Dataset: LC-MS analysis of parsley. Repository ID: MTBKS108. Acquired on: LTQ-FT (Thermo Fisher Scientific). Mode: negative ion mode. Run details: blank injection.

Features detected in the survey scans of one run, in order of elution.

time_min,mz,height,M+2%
40.47,219.845,8.2e2,-
40.51,690.938,1.3e3,-
40.51,552.755,1.3e3,-
40.51,789.642,9.9e2,-
40.59,614.161,1.3e3,-
40.63,1381.843,1.0e3,-
40.68,614.172,1.4e3,-
40.68,552.761,1.1e3,-
40.72,614.183,1.5e3,-
41.04,614.189,1.4e3,-
41.04,190.928,1.3e3,-
41.30,614.174,1.6e3,-
41.30,190.929,1.3e3,-
41.30,502.509,7.4e2,-
41.35,1105.533,1.0e3,-
41.48,614.196,1.6e3,-
41.48,552.778,1.3e3,-
41.48,789.671,1.1e3,-
41.48,345.489,7.8e2,-
41.52,690.969,1.4e3,-
41.52,1381.903,1.1e3,-
41.52,502.525,7.3e2,-
41.52,921.285,7.3e2,-
41.61,690.956,1.3e3,-
41.61,552.771,1.1e3,-
41.70,614.184,1.4e3,-
41.77,614.200,1.4e3,-
41.77,690.973,1.3e3,-
41.77,502.530,7.3e2,-
42.23,1105.491,1.1e3,-
42.23,789.643,1.1e3,-
42.26,690.940,1.3e3,-
42.26,552.755,1.3e3,-
42.26,1381.846,9.7e2,-
42.36,614.155,1.6e3,-
42.36,552.742,1.3e3,-
42.45,690.920,1.6e3,-
42.45,789.620,9.5e2,-
42.49,1105.456,8.7e2,-
42.63,190.928,1.2e3,-
42.63,1381.803,9.7e2,-
42.73,340.836,2.1e3,-
42.73,614.184,1.6e3,-
42.73,690.957,1.4e3,-
42.73,307.856,1.1e3,-
42.89,552.757,1.1e3,-
42.94,1381.835,9.9e2,-
43.00,614.164,1.6e3,-
43.00,789.636,1.1e3,-
43.00,502.507,8.6e2,-
43.05,552.761,1.4e3,-
43.05,502.511,8.4e2,-
43.11,1381.863,1.0e3,-
43.15,690.944,1.4e3,-
43.25,219.845,8.8e2,-
43.36,614.148,1.5e3,-
43.41,614.127,7.7e2,-
43.55,502.493,7.2e2,-
43.60,219.845,9.0e2,-
43.65,1381.808,1.0e3,-
43.72,502.486,8.1e2,-
43.77,690.923,1.6e3,-
43.81,614.159,1.7e3,-
43.81,789.624,1.2e3,-
43.86,552.743,1.4e3,-
43.86,190.928,8.4e2,-
43.86,502.496,7.5e2,-
43.97,340.836,1.2e3,-
44.02,1381.842,9.6e2,-
44.08,614.177,1.6e3,-
44.08,552.759,1.3e3,-
44.08,1354.019,8.4e2,-
44.08,502.509,7.1e2,-
44.18,219.845,9.7e2,-
44.18,205.090,7.3e2,-
44.23,789.644,1.0e3,-
44.23,205.090,8.0e2,-
44.30,614.151,1.9e3,-
44.30,690.917,1.7e3,-
44.30,1348.942,8.1e2,-
44.35,552.735,1.5e3,-
44.35,271.068,9.7e2,-
44.40,789.615,1.0e3,-
44.40,921.215,7.3e2,-
44.72,690.958,8.4e2,-
44.77,690.925,1.6e3,-
44.77,789.629,1.1e3,-
44.77,1105.464,1.1e3,-
44.77,1381.815,1.0e3,-
44.89,552.736,8.9e2,-
45.00,614.181,1.5e3,-
45.00,552.762,1.2e3,-
45.00,368.512,7.8e2,-
45.00,502.511,7.4e2,-
45.00,345.480,7.4e2,-
45.10,1381.857,1.0e3,-
45.10,502.516,7.9e2,-
45.18,690.936,1.5e3,-
45.18,552.751,1.1e3,-
45.18,221.843,7.2e2,-
45.28,368.500,7.9e2,-
45.33,614.152,1.4e3,-
45.33,614.137,1.1e3,-
45.33,1348.942,8.9e2,-
45.33,789.607,7.7e2,-
45.38,271.067,1.2e3,-
45.38,502.494,7.8e2,-
45.49,614.163,1.8e3,-
45.55,552.752,1.3e3,-
45.55,1105.483,1.0e3,-
45.55,502.502,8.7e2,-
45.59,690.939,1.5e3,-
45.59,789.642,1.1e3,-
45.65,614.171,1.8e3,-
45.70,1381.838,1.1e3,-
45.80,438.965,7.4e2,-
45.96,552.765,1.3e3,-
46.03,219.846,8.0e2,-
46.06,614.190,1.7e3,-
46.06,690.963,1.4e3,-
46.06,552.773,1.2e3,-
46.40,1381.868,1.0e3,-
46.45,614.169,1.4e3,-
46.48,690.939,1.5e3,-
46.48,789.638,9.4e2,-
46.53,552.754,1.2e3,-
46.61,690.965,1.3e3,-
46.64,190.928,1.5e3,-
46.64,552.765,1.3e3,-
46.64,190.929,1.1e3,-
46.69,1105.528,8.3e2,-
46.69,789.671,8.1e2,-
46.74,690.976,1.4e3,-
46.74,552.777,1.1e3,-
46.74,263.132,7.9e2,-
46.80,614.195,1.3e3,-
47.02,690.941,1.5e3,-
47.02,552.756,1.3e3,-
47.02,1381.854,1.1e3,-
47.02,789.644,1.0e3,-
47.02,219.106,8.1e2,-
47.02,221.842,7.4e2,-
47.05,1105.494,1.1e3,-
47.05,1354.020,9.7e2,-
47.09,502.507,7.2e2,-
47.26,614.190,1.6e3,-
47.26,552.772,1.3e3,-
47.26,789.671,1.2e3,-
47.26,221.842,7.7e2,-
47.31,614.209,8.7e2,-
47.37,552.762,1.4e3,-
47.47,219.106,7.9e2,-
47.51,690.951,1.7e3,-
47.51,1381.871,1.2e3,-
47.51,921.265,8.0e2,-
47.56,614.182,1.8e3,-
47.56,552.767,1.4e3,-
47.56,789.658,1.2e3,-
47.56,1105.509,1.2e3,-
47.56,502.516,9.4e2,-
47.56,345.483,7.5e2,-
47.66,614.198,1.9e3,-
47.71,690.961,1.5e3,-
47.71,789.682,1.1e3,-
47.77,614.217,1.1e3,-
47.81,219.845,1.1e3,-
47.92,614.182,1.8e3,-
47.92,552.765,1.4e3,-
47.92,649.140,9.9e2,-
48.02,690.922,9.2e2,-
48.06,690.935,1.6e3,-
48.06,1105.480,1.1e3,-
48.06,789.640,1.0e3,-
48.32,690.957,1.1e3,-
48.38,789.665,1.1e3,-
48.46,690.969,1.6e3,-
48.46,1265.984,1.4e3,-
48.56,552.753,1.2e3,-
48.71,614.203,2.0e3,-
48.71,518.093,1.0e3,-
48.71,502.526,9.5e2,-
48.87,690.955,1.6e3,-
48.87,345.478,7.5e2,-
49.02,219.106,1.3e3,-
49.02,552.797,7.3e2,-
49.07,614.210,1.6e3,-
49.17,690.965,1.8e3,-
49.17,921.272,9.1e2,-
49.17,368.521,9.0e2,-
49.21,614.188,2.0e3,-
49.21,502.515,8.6e2,-
49.21,368.515,7.7e2,-
49.21,482.427,7.6e2,-
49.26,1381.883,1.3e3,-
49.31,552.765,1.6e3,-
49.36,1348.942,1.0e3,-
49.42,614.177,1.9e3,-
49.42,219.845,9.2e2,-
49.42,502.507,7.4e2,-
49.47,690.945,1.7e3,-
49.47,1105.493,1.2e3,-
49.47,552.754,1.2e3,-
49.47,921.251,7.3e2,-
49.51,345.480,8.0e2,-
49.60,552.779,1.4e3,-
49.71,502.528,8.9e2,-
49.71,921.294,7.7e2,-
49.81,345.492,7.9e2,-
49.81,405.268,7.8e2,-
49.86,789.686,1.2e3,-
49.86,1381.917,1.2e3,-
49.96,690.975,1.6e3,-
49.96,552.785,1.3e3,-
49.96,482.427,7.2e2,-
50.05,1105.519,1.2e3,-
50.05,789.666,1.2e3,-
50.05,1381.886,1.2e3,-
50.10,552.768,1.4e3,-
50.10,394.834,7.2e2,-
50.21,614.179,1.8e3,-
50.21,690.946,1.8e3,-
50.21,789.655,1.3e3,-
50.24,233.122,7.6e2,-
50.30,614.168,1.6e3,-
50.30,552.752,1.3e3,-
50.30,345.473,7.5e2,-
50.35,690.934,1.6e3,-
50.35,789.638,9.1e2,-
50.40,552.762,1.5e3,-
50.40,502.514,8.9e2,-
50.40,368.512,7.9e2,-
50.45,345.478,7.3e2,-
50.60,221.842,8.2e2,-
50.66,921.261,8.3e2,-
50.71,221.843,8.5e2,-
50.71,482.428,7.9e2,-
50.76,233.121,7.9e2,-
50.81,244.985,1.1e3,-
50.81,277.148,9.4e2,-
50.86,690.966,2.0e3,-
50.86,1381.893,1.3e3,-
50.86,789.672,1.3e3,-
50.86,1105.532,1.2e3,-
50.86,502.525,9.9e2,-
50.91,614.198,1.9e3,-
50.91,552.778,1.7e3,-
50.91,921.281,7.9e2,-
50.91,325.166,7.3e2,-
50.96,368.517,7.8e2,-
51.01,1343.899,9.8e2,-
51.01,325.161,7.5e2,-
51.01,345.482,7.4e2,-
51.11,552.753,1.2e3,-
51.17,488.962,1.0e3,-
51.27,552.770,1.5e3,-
51.32,502.517,9.6e2,-
51.37,690.951,1.7e3,-
51.37,244.986,8.8e2,-
51.37,745.547,7.1e2,-
51.42,1105.518,1.1e3,-
51.52,502.522,9.5e2,-
51.57,614.161,2.1e3,-
51.57,690.938,1.9e3,-
51.57,552.747,1.8e3,-
51.57,789.630,1.5e3,-
51.57,502.499,1.0e3,-
51.57,233.121,9.4e2,-
51.57,325.150,7.8e2,-
51.57,394.824,7.5e2,-
51.62,405.268,9.0e2,-
51.68,552.752,1.1e3,-
51.68,219.845,1.1e3,-
51.68,345.472,7.9e2,-
51.68,921.224,7.5e2,-
51.78,614.173,1.9e3,-
51.78,789.646,1.3e3,-
51.78,562.516,8.5e2,-
51.83,244.985,7.1e2,-
51.88,921.252,8.9e2,-
51.88,219.845,8.0e2,-
51.98,502.518,8.0e2,-
52.03,614.200,1.6e3,-
52.03,247.137,8.3e2,-
52.03,502.528,8.2e2,-
52.03,221.842,7.8e2,-
52.09,552.767,1.4e3,-
52.29,1381.885,1.4e3,-
52.29,789.668,1.2e3,-
52.29,921.268,7.8e2,-
52.29,368.518,7.6e2,-
52.39,614.182,2.1e3,-
52.39,690.953,1.9e3,-
52.39,219.845,1.1e3,-
52.44,1106.857,9.5e2,-
52.49,789.651,1.3e3,-
52.49,405.268,9.4e2,-
52.54,690.940,1.9e3,-
52.54,502.508,1.1e3,-
52.54,1348.941,9.9e2,-
52.54,368.508,8.2e2,-
52.54,345.475,7.4e2,-
52.59,789.639,1.1e3,-
52.85,690.892,1.8e3,-
52.85,219.845,1.3e3,-
52.90,614.137,1.0e3,-
52.95,614.154,2.1e3,-
52.95,552.739,1.6e3,-
52.95,789.625,1.4e3,-
52.95,502.490,9.4e2,-
52.95,345.464,8.7e2,-
52.95,368.496,7.9e2,-
53.00,690.920,1.9e3,-
53.00,1381.811,1.4e3,-
53.00,261.153,8.3e2,-
53.05,614.169,2.0e3,-
53.10,690.936,1.7e3,-
53.10,1105.490,1.3e3,-
53.10,789.641,1.2e3,-
53.10,1106.900,8.4e2,-
53.10,417.231,7.9e2,-
53.15,552.749,1.4e3,-
53.41,221.842,9.3e2,-
53.41,368.499,8.6e2,-
53.46,1105.460,1.2e3,-
53.51,963.545,7.4e2,-
53.56,614.162,2.0e3,-
53.56,690.929,1.9e3,-
53.56,552.746,1.6e3,-
53.56,233.121,1.2e3,-
53.56,435.242,8.4e2,-
53.56,421.262,7.3e2,-
53.56,1118.885,7.2e2,-
53.61,233.122,1.9e3,-
53.61,552.758,1.4e3,-
53.66,1343.902,1.0e3,-
53.66,1106.930,7.5e2,-
53.66,449.944,7.2e2,-
53.66,448.542,7.1e2,-
53.91,614.159,2.0e3,-
53.96,552.736,1.4e3,-
54.01,614.148,1.8e3,-
54.01,690.938,1.8e3,-
54.01,690.915,1.7e3,-
54.12,1348.941,8.7e2,-
54.17,552.760,1.4e3,-
54.17,921.257,8.8e2,-
54.17,247.137,7.7e2,-
54.22,614.178,1.9e3,-
54.22,520.091,7.2e2,-
54.27,614.189,1.7e3,-
54.27,690.962,1.5e3,-
54.27,552.770,1.3e3,-
54.27,789.656,1.3e3,-
54.27,1129.421,9.0e2,-
54.32,789.633,1.2e3,-
54.42,552.749,1.4e3,-
54.42,502.501,9.4e2,-
54.52,405.268,1.3e3,-
54.52,614.154,7.9e2,-
54.57,502.512,9.6e2,-
54.57,425.200,8.2e2,-
54.67,789.673,1.1e3,-
54.67,261.153,8.7e2,-
54.72,614.188,2.0e3,-
54.72,690.960,1.8e3,-
54.72,552.771,1.5e3,-
54.72,502.520,9.8e2,-
54.77,1381.861,1.3e3,-
54.77,221.842,9.1e2,-
54.77,291.163,7.8e2,-
54.87,291.164,8.3e2,-
54.92,345.480,7.6e2,-
54.97,614.166,1.9e3,-
54.97,552.750,1.4e3,-
54.97,789.632,1.1e3,-
55.07,552.728,1.7e3,-
55.07,518.093,1.1e3,-
55.07,368.487,8.3e2,-
55.12,614.143,2.2e3,-
55.12,690.910,2.1e3,-
55.12,552.719,8.1e2,-
55.22,345.460,7.5e2,-
55.27,614.154,2.1e3,-
55.27,435.242,8.2e2,-
55.32,403.252,8.1e2,-
55.37,552.737,1.7e3,-
55.37,518.094,1.1e3,-
55.37,502.490,1.0e3,-
55.37,559.890,7.7e2,-
55.37,325.141,7.2e2,-
55.37,394.814,7.1e2,-
55.42,247.137,1.2e3,-
55.42,345.464,1.1e3,-
55.52,690.942,1.9e3,-
55.52,419.247,1.1e3,-
55.52,1348.942,1.1e3,-
55.58,552.768,1.2e3,-
55.63,221.842,7.7e2,-
55.68,614.162,1.3e3,-
55.78,403.252,8.2e2,-
